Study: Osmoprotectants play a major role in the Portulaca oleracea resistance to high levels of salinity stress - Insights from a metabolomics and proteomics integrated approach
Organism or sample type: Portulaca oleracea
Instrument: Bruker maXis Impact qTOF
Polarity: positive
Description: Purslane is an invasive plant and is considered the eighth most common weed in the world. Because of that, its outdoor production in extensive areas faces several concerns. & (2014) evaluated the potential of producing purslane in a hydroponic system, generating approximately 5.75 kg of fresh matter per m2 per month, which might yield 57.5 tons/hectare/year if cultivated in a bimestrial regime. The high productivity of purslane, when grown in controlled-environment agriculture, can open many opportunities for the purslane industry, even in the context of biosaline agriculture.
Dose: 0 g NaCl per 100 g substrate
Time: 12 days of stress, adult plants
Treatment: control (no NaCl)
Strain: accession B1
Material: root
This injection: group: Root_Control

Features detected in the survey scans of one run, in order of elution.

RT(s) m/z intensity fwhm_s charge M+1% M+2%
911 368.4 2.3e3 34 - - -
913 107.0 1.8e3 6 - - -
913 144.0 1.7e3 8 - - -
914 226.2 1.8e3 7 - - -
914 265.3 2.1e3 5 - - -
914 355.3 1.5e3 3 - - -
915 150.1 1.6e3 11 - - -
915 226.2 1.7e3 3 - - -
916 766.5 2.2e3 6 - - -
916 384.3 1.7e3 11 - - -
916 771.5 1.7e3 4 - - -
917 699.4 1.7e3 6 - - -
917 111.0 1.6e3 6 - - -
917 245.9 1.2e3 5 - - -
918 684.4 2.1e3 5 - - -
918 371.2 1.4e3 3 - - -
918 369.1 1.5e3 3 - - -
918 195.1 1.5e3 4 - - -
919 353.3 1.5e3 4 - - -
919 355.3 1.2e3 3 - - -
920 655.4 2.1e3 6 - - -
920 361.3 2.0e3 12 - - -
920 317.3 1.9e3 9 - - -
920 556.4 1.5e3 5 - - -
920 331.1 1.6e3 3 - - -
920 415.3 1.5e3 5 - - -
920 143.1 1.1e3 2 - - -
921 257.2 2.3e3 5 - - -
921 435.3 2.0e3 5 - - -
921 573.4 1.5e3 4 - - -
921 349.3 2.2e3 3 - - -
921 512.4 1.9e3 8 - - -
921 550.9 1.6e3 3 - - -
921 263.2 1.1e3 2 - - -
922 529.4 2.3e3 3 - - -
922 429.3 1.8e3 6 - - -
922 393.3 1.7e3 11 - - -
922 293.2 1.7e3 2 - - -
922 151.1 1.3e3 3 - - -
922 730.5 2.0e3 4 - - -
922 328.3 1.3e3 2 - - -
923 284.3 2.0e3 6 - - -
923 485.3 2.0e3 5 - - -
923 256.3 1.9e3 17 - - -
923 268.1 1.5e3 4 - - -
923 494.6 1.2e3 2 - - -
923 363.3 1.6e3 6 - - -
924 370.3 2.3e3 3 - - -
924 271.2 1.4e3 4 - - -
924 523.5 2.3e3 22 - - -
924 459.4 1.6e3 5 - - -
924 414.3 2.3e3 6 - - -
924 238.1 1.7e3 15 - - -
924 361.3 1.3e3 3 - - -
925 391.2 2.0e3 4 - - -
925 399.3 1.7e3 10 - - -
925 353.3 1.7e3 5 - - -
926 329.2 1.9e3 4 - - -
926 385.3 1.9e3 2 - - -
927 228.2 2.3e3 4 - - -
927 237.2 1.4e3 3 - - -
927 477.8 1.3e3 3 - - -
928 385.3 2.3e3 2 - - -
929 341.3 2.2e3 16 - - -
929 393.3 2.0e3 9 - - -
931 385.3 2.2e3 2 - - -
931 245.1 1.2e3 3 - - -
931 397.3 1.2e3 4 - - -
933 144.0 2.0e3 15 - - -
933 393.3 1.6e3 2 - - -
933 640.4 1.4e3 8 - - -
934 243.2 1.4e3 3 - - -
934 145.0 1.7e3 14 - - -
935 226.2 1.8e3 36 - - -
935 81.0 1.3e3 5 - - -
936 242.2 2.1e3 5 - - -
936 393.3 2.0e3 3 - - -
937 385.3 2.3e3 3 - - -
937 399.3 2.1e3 3 - - -
937 307.2 1.8e3 3 - - -
937 256.3 2.3e3 25 - - -
937 328.3 1.1e3 3 - - -
938 523.6 1.9e3 21 - - -
938 515.9 1.5e3 6 - - -
938 537.9 1.4e3 3 - - -
938 424.4 1.2e3 2 - - -
939 788.5 1.4e3 5 - - -
939 435.3 1.4e3 3 - - -
939 590.4 1.7e3 6 - - -
940 620.4 1.3e3 4 - - -
940 136.0 1.2e3 4 - - -
940 548.4 1.5e3 6 - - -
940 527.4 1.5e3 4 - - -
940 162.0 1.4e3 3 - - -
940 190.9 1.3e3 2 - - -
940 319.3 1.3e3 2 - - -
941 694.4 2.3e3 4 - - -
941 393.3 2.2e3 5 - - -
941 640.4 1.5e3 15 - - -
941 344.3 2.0e3 4 - - -
941 783.0 1.2e3 4 - - -
942 655.3 1.9e3 4 - - -
942 664.5 1.7e3 7 - - -
942 551.6 1.6e3 14 - - -
942 638.9 1.2e3 3 - - -
942 607.4 2.1e3 3 - - -
942 707.5 1.7e3 6 - - -
943 527.4 1.9e3 2 - - -
943 636.0 1.9e3 24 - - -
943 644.5 1.8e3 5 - - -
943 649.5 1.6e3 4 - - -
943 569.4 2.0e3 33 - - -
943 421.3 1.8e3 4 - - -
943 573.9 1.4e3 2 - - -
943 141.1 1.4e3 2 - - -
944 605.4 1.9e3 4 - - -
944 100.5 1.3e3 2 - - -
944 238.1 1.8e3 3 - - -
945 518.3 2.0e3 3 - - -
945 532.4 1.7e3 5 - - -
945 557.4 1.6e3 3 - - -
946 474.3 2.2e3 2 - - -
946 194.1 2.0e3 15 - - -
946 620.4 1.3e3 3 - - -
946 435.2 1.8e3 6 - - -
946 551.9 1.6e3 7 - - -
946 530.4 1.5e3 5 - - -
946 150.1 2.0e3 63 - - -
946 100.5 1.6e3 8 - - -
946 523.6 1.5e3 5 - - -
946 577.4 1.4e3 5 - - -
946 169.0 1.3e3 10 - - -
947 401.3 2.0e3 2 - - -
947 107.1 1.8e3 5 - - -
947 162.0 1.3e3 7 - - -
947 474.3 1.8e3 1 - - -
947 532.4 1.5e3 2 - - -
948 489.3 2.2e3 6 - - -
948 533.3 1.6e3 4 - - -
948 751.5 1.6e3 5 - - -
948 447.3 1.4e3 2 - - -
948 98.5 2.1e3 26 - - -
948 451.4 2.0e3 4 - - -
948 371.2 1.7e3 4 - - -
948 141.1 1.5e3 6 - - -
948 754.0 1.1e3 4 - - -
948 445.3 2.1e3 5 - - -
949 393.3 2.0e3 9 - - -
949 313.2 1.2e3 2 - - -
949 702.5 2.2e3 26 - - -
949 435.3 1.3e3 6 - - -
949 549.4 1.1e3 3 - - -
949 488.4 2.3e3 12 - - -
949 585.4 1.7e3 13 - - -
949 546.4 1.3e3 3 - - -
949 723.0 1.3e3 4 - - -
950 532.4 2.0e3 3 - - -
950 403.2 2.0e3 4 - - -
951 371.2 2.1e3 6 - - -
951 548.4 1.6e3 7 - - -
951 659.5 1.6e3 12 - - -
951 529.9 2.2e3 20 - - -
951 393.3 1.5e3 1 - - -
952 527.4 2.2e3 3 - - -
952 427.2 1.7e3 4 - - -
952 268.3 1.6e3 4 - - -
952 707.5 2.0e3 10 - - -
953 370.3 2.1e3 5 - - -
953 349.2 1.9e3 32 - - -
953 548.4 1.7e3 2 - - -
953 530.4 2.0e3 6 - - -
953 679.4 1.6e3 7 - - -
953 245.1 1.5e3 10 - - -
953 238.1 1.4e3 3 - - -
953 628.2 1.1e3 2 - - -
954 393.3 1.7e3 5 - - -
954 141.1 1.6e3 6 - - -
954 383.3 1.5e3 4 - - -
954 590.4 1.3e3 10 - - -
954 160.0 1.1e3 2 - - -
955 548.4 1.5e3 2 - - -
955 783.0 1.4e3 4 - - -
955 576.4 1.9e3 27 - - -
955 508.4 1.8e3 6 - - -
955 664.5 1.5e3 8 - - -
955 435.3 1.3e3 6 - - -
955 551.7 1.6e3 31 - - -
955 226.2 1.4e3 1 - - -
955 494.6 1.3e3 4 - - -
955 723.0 1.3e3 5 - - -
956 532.4 2.3e3 15 - - -
956 569.4 1.9e3 18 - - -
956 523.6 1.4e3 6 - - -
956 510.3 1.8e3 6 - - -
956 620.4 1.8e3 7 - - -
956 577.9 1.2e3 5 - - -
957 136.0 1.3e3 3 - - -
957 109.5 1.7e3 9 - - -
957 394.4 2.2e3 27 - - -
957 439.4 1.9e3 17 - - -
